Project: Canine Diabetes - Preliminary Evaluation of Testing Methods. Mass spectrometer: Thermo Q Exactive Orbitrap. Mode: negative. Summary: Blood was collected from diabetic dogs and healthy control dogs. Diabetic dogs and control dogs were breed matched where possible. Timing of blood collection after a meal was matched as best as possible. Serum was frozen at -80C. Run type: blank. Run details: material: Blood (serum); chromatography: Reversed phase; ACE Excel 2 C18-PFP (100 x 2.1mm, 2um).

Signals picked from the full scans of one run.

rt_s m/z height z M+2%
593 111.020 5.8e4 - -
593 152.047 4.7e4 - -
593 95.025 4.2e4 - -
593 136.052 1.1e5 - -
593 145.052 8.4e4 - -
593 110.036 7.2e4 - -
593 134.036 7.0e4 - -
593 120.057 6.2e4 - -
593 131.036 6.0e4 - -
593 130.041 5.7e4 - -
593 140.047 4.9e4 - -
593 132.057 3.3e4 - -
593 84.009 3.2e4 - -
593 109.041 1.7e5 1 -
593 122.036 1.1e5 - -
593 107.036 1.1e5 - -
593 163.063 6.9e4 - -
593 107.025 6.8e4 - -
593 124.052 6.5e4 - -
593 148.052 5.5e4 - -
593 113.035 5.4e4 - -
593 108.020 5.0e4 - -
593 94.925 4.9e4 - -
593 118.041 3.3e4 - -
593 92.928 7.2e4 - -
593 125.036 6.6e4 - -
593 127.051 4.2e4 - -
593 121.052 3.9e4 - -
594 92.974 3.6e4 - -
594 136.910 5.7e4 - -
594 378.918 5.4e4 - -
594 189.931 3.8e4 - -
594 326.903 3.2e4 - -
595 182.988 3.0e5 1 -
596 88.988 2.8e5 - -
596 343.212 1.7e5 1 -
597 93.007 9.2e4 - -
597 94.925 4.6e4 - -
597 213.056 4.3e4 - -
597 148.919 3.6e4 - -
597 188.933 4.6e4 - -
597 194.924 3.7e4 - -
597 146.923 9.2e4 - -
598 88.988 3.3e5 - -
598 277.024 1.1e5 1 -
598 305.088 9.8e4 1 -
598 107.036 9.2e4 - -
598 122.036 8.1e4 - -
598 136.052 7.3e4 - -
598 163.062 5.1e4 - -
598 148.052 4.2e4 - -
598 152.047 4.0e4 - -
598 121.052 3.2e4 - -
598 241.108 1.3e5 1 -
598 97.059 4.2e4 - -
598 273.135 3.6e4 - -
598 415.112 3.5e4 1 -
598 90.981 3.2e4 - -
598 209.037 3.1e5 - -
598 226.027 1.9e5 1 -
598 199.008 1.4e5 1 30
599 192.928 8.5e4 - -
599 205.012 4.2e4 - -
599 196.025 4.0e4 - -
599 444.157 6.8e4 - -
599 406.066 6.8e4 - -
599 484.082 5.1e4 - -
599 144.992 4.6e4 - -
599 115.040 3.8e4 - -
599 364.080 3.7e4 - -
600 164.836 2.9e5 - -
600 411.081 1.6e5 - -
600 364.163 1.2e5 - -
600 407.988 2.6e5 1 -
600 651.141 1.1e5 - -
600 205.733 9.4e4 - -
600 400.078 9.3e4 - -
600 379.099 9.3e4 - -
600 661.170 8.7e4 - -
600 406.994 8.5e4 - -
600 386.062 5.7e4 - -
600 206.354 1.6e5 - -
600 280.609 1.3e5 - -
600 646.201 1.1e5 - -
600 134.061 8.5e4 - -
600 599.201 7.7e4 - -
600 109.041 1.0e5 - -
600 145.051 8.8e4 - -
600 98.995 8.2e4 - -
600 170.833 3.2e4 - -
600 376.107 1.6e5 - -
600 88.988 1.5e5 - -
600 896.289 8.9e4 - -
600 652.142 7.1e4 1 -
601 158.847 6.4e4 - -
601 651.214 1.2e5 - -
601 228.994 1.0e5 - -
601 193.090 6.9e4 - -
601 641.187 5.5e4 - -
601 93.007 1.1e5 - -
